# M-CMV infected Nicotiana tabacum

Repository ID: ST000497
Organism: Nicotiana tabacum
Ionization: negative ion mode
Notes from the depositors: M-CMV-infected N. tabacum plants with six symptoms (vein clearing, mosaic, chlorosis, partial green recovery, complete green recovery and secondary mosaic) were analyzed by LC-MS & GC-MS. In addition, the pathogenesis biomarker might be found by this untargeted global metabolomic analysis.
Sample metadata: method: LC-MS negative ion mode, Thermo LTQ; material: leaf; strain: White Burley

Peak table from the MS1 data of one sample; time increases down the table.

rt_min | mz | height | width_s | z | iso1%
0.66 | 245.0 | 5.2e3 | 3 | - | -
0.66 | 246.0 | 5.0e3 | 3 | - | -
0.67 | 248.1 | 2.4e4 | 3 | - | -
0.67 | 286.9 | 1.3e4 | 3 | - | -
0.67 | 249.1 | 1.8e5 | 2 | 1 | 8
0.67 | 286.0 | 2.7e4 | 2 | - | -
0.67 | 224.1 | 2.3e4 | 3 | - | -
0.67 | 145.0 | 1.6e4 | 6 | - | -
0.67 | 268.0 | 1.5e4 | 3 | 1 | 24
0.67 | 231.1 | 1.4e4 | 3 | - | -
0.67 | 285.1 | 1.0e4 | 3 | - | -
0.67 | 332.1 | 7.9e3 | 2 | - | -
0.67 | 118.1 | 6.2e3 | 3 | - | -
0.67 | 371.0 | 6.0e3 | 3 | - | -
0.67 | 324.0 | 5.9e3 | 2 | - | -
0.67 | 511.0 | 5.3e3 | 2 | - | -
0.67 | 636.1 | 5.0e3 | 2 | - | -
0.68 | 186.1 | 5.3e5 | 2 | 1 | 8
0.68 | 185.2 | 1.3e5 | 2 | - | -
0.68 | 373.1 | 9.7e4 | 2 | 1 | 24
0.68 | 191.0 | 6.8e4 | 2 | 1 | 11
0.68 | 133.0 | 5.9e4 | 6 | 1 | 9
0.68 | 232.1 | 5.7e4 | 2 | 1 | 21
0.68 | 222.1 | 4.3e4 | 3 | - | -
0.68 | 184.2 | 3.3e4 | 3 | - | -
0.68 | 411.1 | 3.2e4 | 2 | 1 | 23
0.68 | 366.1 | 2.3e4 | 2 | 1 | 20
0.68 | 167.2 | 2.1e4 | 2 | - | -
0.68 | 105.1 | 1.8e4 | 3 | - | -
0.68 | 410.0 | 1.2e4 | 4 | - | -
0.68 | 209.1 | 1.1e4 | 4 | - | -
0.68 | 168.2 | 1.0e4 | 2 | 1 | 19
0.68 | 433.0 | 1.0e4 | 2 | 1 | 47
0.68 | 404.0 | 8.7e3 | 3 | - | -
0.68 | 166.2 | 8.5e3 | 4 | - | -
0.68 | 381.3 | 8.3e3 | 2 | - | -
0.68 | 395.1 | 8.2e3 | 2 | - | -
0.68 | 117.1 | 7.5e3 | 6 | - | -
0.68 | 349.1 | 7.3e3 | 2 | - | -
0.68 | 221.1 | 6.8e3 | 4 | - | -
0.68 | 270.0 | 6.7e3 | 2 | - | -
0.68 | 448.9 | 6.2e3 | 6 | 1 | 45
0.68 | 230.1 | 6.1e3 | 2 | - | -
0.68 | 620.0 | 6.0e3 | 1 | - | -
0.68 | 122.2 | 5.3e3 | 3 | - | -
0.68 | 598.0 | 5.2e3 | 2 | - | -
0.68 | 247.0 | 5.2e3 | 4 | - | -
0.68 | 284.1 | 5.2e3 | 4 | - | -
0.68 | 380.2 | 5.1e3 | 2 | - | -
0.68 | 635.0 | 5.0e3 | 3 | - | -
0.68 | 104.1 | 4.9e3 | 4 | - | -
0.69 | 179.1 | 1.2e5 | 3 | 1 | 7
0.69 | 97.0 | 8.4e4 | 7 | - | -
0.69 | 225.1 | 1.3e4 | 3 | - | -
0.69 | 215.1 | 8.1e3 | 3 | 1 | 23
0.69 | 129.0 | 7.8e3 | 12 | - | -
0.69 | 365.3 | 6.5e3 | 3 | - | -
0.69 | 217.0 | 5.7e3 | 4 | - | -
0.69 | 183.2 | 5.7e3 | 4 | - | -
0.70 | 99.0 | 3.0e4 | 6 | - | -
0.70 | 242.0 | 3.0e4 | 3 | 1 | 10
0.70 | 92.1 | 8.7e3 | 199 | - | -
0.70 | 121.1 | 7.6e3 | 20 | - | -
0.70 | 151.1 | 7.0e3 | 4 | - | -
0.70 | 228.0 | 4.9e3 | 3 | - | -
0.70 | 87.0 | 1.7e4 | 4 | - | -
0.70 | 278.9 | 7.2e3 | 9 | - | -
0.70 | 208.0 | 6.2e3 | 3 | - | -
0.70 | 81.0 | 5.4e3 | 11 | - | -
0.70 | 88.2 | 4.9e3 | 12 | - | -
0.71 | 175.0 | 6.5e3 | 3 | - | -
0.72 | 218.9 | 5.3e3 | 11 | - | -
0.73 | 160.9 | 8.0e4 | 8 | - | -
0.73 | 91.0 | 5.0e4 | 156 | - | -
0.73 | 135.0 | 2.8e4 | 3 | - | -
0.73 | 260.8 | 2.1e4 | 7 | - | -
0.73 | 149.1 | 1.2e4 | 6 | - | -
0.73 | 137.0 | 7.9e3 | 4 | - | -
0.73 | 103.1 | 5.9e3 | 10 | - | -
0.74 | 355.1 | 7.1e3 | 3 | - | -
0.74 | 260.2 | 1.0e4 | 4 | - | -
0.74 | 200.9 | 7.0e3 | 8 | - | -
0.74 | 114.1 | 4.9e3 | 2 | - | -
0.75 | 453.2 | 8.8e3 | 2 | 1 | 24
0.75 | 258.9 | 6.6e3 | 3 | - | -
0.75 | 360.6 | 5.8e3 | 7 | - | -
0.75 | 298.8 | 5.8e3 | 6 | - | -
0.75 | 437.0 | 4.7e3 | 4 | - | -
0.76 | 415.3 | 2.6e4 | 2 | 1 | 20
0.76 | 253.1 | 1.8e4 | 2 | - | -
0.79 | 119.0 | 1.1e4 | 23 | - | -
0.80 | 173.1 | 4.8e3 | 4 | - | -
0.87 | 116.1 | 1.2e4 | 3 | - | -
0.88 | 174.1 | 5.8e3 | 3 | - | -
1.00 | 222.7 | 2.2e4 | 24 | - | -
1.06 | 194.0 | 5.0e3 | 2 | - | -
1.07 | 208.9 | 1.2e4 | 2 | 1 | 22
1.07 | 343.0 | 8.4e3 | 2 | 1 | 26
1.07 | 312.7 | 7.4e3 | 2 | 1 | 10
1.07 | 268.8 | 6.6e3 | 3 | 1 | 11
1.08 | 151.0 | 2.8e5 | 2 | 1 | 7
1.08 | 405.1 | 1.1e4 | 2 | 1 | 16
1.08 | 196.9 | 6.0e3 | 2 | 1 | 20
1.08 | 269.0 | 5.7e3 | 4 | 1 | 13
1.17 | 246.9 | 2.9e4 | 1 | 1 | 12
1.17 | 405.1 | 1.5e4 | 2 | 1 | 18
1.17 | 123.1 | 1.0e4 | 4 | - | -
1.17 | 203.1 | 6.7e3 | 2 | 1 | 16
1.18 | 218.1 | 1.1e5 | 2 | 1 | 11
1.18 | 309.2 | 2.0e4 | 2 | 1 | 14
1.19 | 180.0 | 5.5e3 | 5 | - | -
1.21 | 168.0 | 2.6e4 | 3 | 1 | 11
1.23 | 187.1 | 1.1e4 | 3 | 1 | 13
1.26 | 242.1 | 4.7e3 | 3 | - | -
1.27 | 244.0 | 1.8e4 | 2 | 1 | 11
1.29 | 297.1 | 7.6e3 | 2 | 1 | 16
1.33 | 328.9 | 1.2e4 | 2 | 1 | 16
1.33 | 500.1 | 5.2e3 | 2 | 1 | 20
1.37 | 315.1 | 6.1e3 | 2 | 1 | 15
1.37 | 243.0 | 8.9e4 | 2 | 1 | 11
1.37 | 306.0 | 2.9e4 | 2 | 1 | 17
1.37 | 111.0 | 6.9e3 | 2 | - | -
1.37 | 289.0 | 5.7e3 | 2 | 1 | 19
1.38 | 279.0 | 1.1e4 | 2 | 1 | 18
1.38 | 377.0 | 9.1e3 | 2 | 1 | 22
1.39 | 133.0 | 5.5e5 | 2 | 1 | 7
1.39 | 191.0 | 6.0e3 | 3 | - | -
1.40 | 130.2 | 2.3e4 | 2 | 1 | 14
1.40 | 344.0 | 1.0e4 | 2 | 1 | 18
1.41 | 341.1 | 6.0e3 | 2 | 1 | 21
1.42 | 281.1 | 6.0e3 | 2 | 1 | 16
1.43 | 218.0 | 5.0e4 | 2 | 1 | 14
1.44 | 237.0 | 1.6e4 | 2 | 1 | 11
1.45 | 243.0 | 5.1e4 | 2 | 1 | 11
1.45 | 346.1 | 2.3e4 | 2 | 1 | 14
1.49 | 352.8 | 6.9e3 | 2 | 1 | 25
1.56 | 419.2 | 7.6e3 | 2 | 1 | 20
1.57 | 385.1 | 2.0e4 | 2 | 1 | 21
1.57 | 138.1 | 9.0e3 | 2 | - | -
1.59 | 283.2 | 7.9e3 | 2 | 1 | 24
1.60 | 134.1 | 1.3e5 | 2 | 1 | 9
1.60 | 197.0 | 2.9e4 | 2 | 1 | 8
1.60 | 293.1 | 8.7e3 | 2 | 1 | 10
1.60 | 179.9 | 5.5e3 | 2 | - | -
1.61 | 260.9 | 7.1e3 | 2 | - | -
1.65 | 446.2 | 6.4e3 | 2 | 1 | 24
1.66 | 293.1 | 9.3e3 | 2 | 1 | 13
1.68 | 309.0 | 1.3e4 | 2 | 1 | 18
1.71 | 330.2 | 8.7e3 | 2 | 1 | 13
1.71 | 251.1 | 7.0e3 | 2 | 1 | 17
1.72 | 328.1 | 1.3e4 | 2 | 1 | 14
1.72 | 354.9 | 1.3e4 | 2 | 1 | 19
1.72 | 136.0 | 5.2e3 | 3 | - | -
1.75 | 187.0 | 5.5e3 | 2 | - | -
1.77 | 339.1 | 5.2e3 | 2 | 1 | 21
1.78 | 263.1 | 7.9e3 | 3 | 1 | 14
1.78 | 343.2 | 5.0e3 | 2 | 1 | 23
1.80 | 307.0 | 8.5e3 | 3 | 1 | 15
1.81 | 251.1 | 2.3e4 | 2 | 1 | 12
1.87 | 354.9 | 2.5e4 | 2 | 1 | 19
1.87 | 311.1 | 5.3e3 | 2 | 1 | 22
1.92 | 172.1 | 1.3e5 | 2 | 1 | 11
1.92 | 171.2 | 7.9e4 | 2 | - | -
1.92 | 170.2 | 4.5e4 | 2 | - | -
1.92 | 358.2 | 9.6e3 | 2 | 1 | 20
1.92 | 169.2 | 2.2e4 | 2 | - | -
1.94 | 337.1 | 9.5e3 | 2 | 1 | 17
1.95 | 164.1 | 6.1e4 | 2 | - | -
1.97 | 146.0 | 7.8e3 | 32 | - | -
2.02 | 186.0 | 1.7e4 | 9 | - | -
2.11 | 544.0 | 5.0e3 | 2 | 1 | 21
2.15 | 188.1 | 8.7e3 | 2 | 1 | 13
2.16 | 415.5 | 6.8e3 | 2 | - | -
2.16 | 625.8 | 5.4e3 | 2 | 1 | 62
2.16 | 208.1 | 9.5e5 | 2 | 1 | 13
2.16 | 417.1 | 2.0e5 | 2 | 1 | 25
2.16 | 254.0 | 2.2e4 | 2 | - | -
2.16 | 648.4 | 1.2e4 | 2 | 1 | 60
2.16 | 664.4 | 1.2e4 | 2 | 1 | 46
2.16 | 439.3 | 1.2e4 | 2 | 1 | 31
2.16 | 253.4 | 8.8e3 | 3 | - | -
2.16 | 626.1 | 7.8e3 | 4 | 1 | 42
2.16 | 455.2 | 5.6e3 | 2 | 1 | 49
2.17 | 207.1 | 8.7e4 | 2 | - | -
2.17 | 416.2 | 4.3e4 | 2 | - | -
2.18 | 454.1 | 5.9e3 | 3 | - | -
2.19 | 203.1 | 1.3e4 | 2 | 1 | 14
2.26 | 307.2 | 4.8e3 | 3 | - | -
2.28 | 367.9 | 2.6e4 | 2 | 1 | 21
2.32 | 215.1 | 5.3e3 | 2 | 1 | 14
2.37 | 526.0 | 4.1e4 | 2 | 1 | 27
2.39 | 368.0 | 6.5e4 | 2 | 1 | 20
2.39 | 350.1 | 2.8e4 | 3 | 1 | 18
2.39 | 414.0 | 5.5e3 | 2 | 1 | 33
2.42 | 299.2 | 8.9e3 | 2 | 1 | 18
2.42 | 146.0 | 4.9e3 | 45 | - | -
2.42 | 337.1 | 6.9e3 | 2 | 1 | 22
2.45 | 819.1 | 5.6e3 | 2 | 1 | 42
2.46 | 195.0 | 4.8e3 | 2 | 1 | 12
2.47 | 421.1 | 9.1e3 | 4 | 1 | 7
